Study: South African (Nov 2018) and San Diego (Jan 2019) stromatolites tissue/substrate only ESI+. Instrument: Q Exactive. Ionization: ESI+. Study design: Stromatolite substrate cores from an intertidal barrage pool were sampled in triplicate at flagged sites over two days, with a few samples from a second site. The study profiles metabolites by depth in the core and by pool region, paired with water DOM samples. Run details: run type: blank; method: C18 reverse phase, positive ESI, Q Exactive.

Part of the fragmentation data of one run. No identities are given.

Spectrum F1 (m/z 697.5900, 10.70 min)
major: m/z 697.588; 415.329
minor: m/z 461.403; 447.387; 446.383; 460.398; 194.929; 295.081; 251.084

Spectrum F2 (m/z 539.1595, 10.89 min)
major: m/z 301.059; 300.062; 302.060; 167.055; 299.061; 91.057; 149.045
minor: m/z 418.033; 168.055; 169.052; 346.974; 347.974; 506.102; 150.045; 362.027; 151.042; 283.049; 282.051; 281.049; 345.977; 240.095; 361.025; 417.034; 241.091; 239.094; 284.053; 225.043; 286.028

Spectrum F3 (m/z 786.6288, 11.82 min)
major: m/z 699.553; 124.087; 786.621
minor: m/z 712.583; 417.294; 113.060; 395.314; 85.028; 419.311; 430.325; 169.110; 683.556; 232.866; 313.210; 83.061

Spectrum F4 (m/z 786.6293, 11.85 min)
major: m/z 699.553; 124.087; 786.622
minor: m/z 712.585; 417.298; 113.060; 395.316; 85.029; 408.349; 542.481; 652.466; 142.123

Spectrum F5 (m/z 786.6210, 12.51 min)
major: m/z 699.553; 786.622
minor: m/z 712.582; 417.298; 85.029; 113.060; 510.358; 784.786; 84.927; 86.096; 107.142

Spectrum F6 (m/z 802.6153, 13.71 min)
major: m/z 681.542; 140.068; 802.620
minor: m/z 715.547; 417.297; 740.614; 226.951; 377.302; 538.137; 388.884; 94.937; 299.999

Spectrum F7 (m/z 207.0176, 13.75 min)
major: m/z 115.964
minor: m/z 133.975; 184.001; 165.991; 156.990; 116.972; 165.113; 148.087; 190.097; 138.980; 84.946; 142.975; 98.961; 207.017; 102.956; 189.113
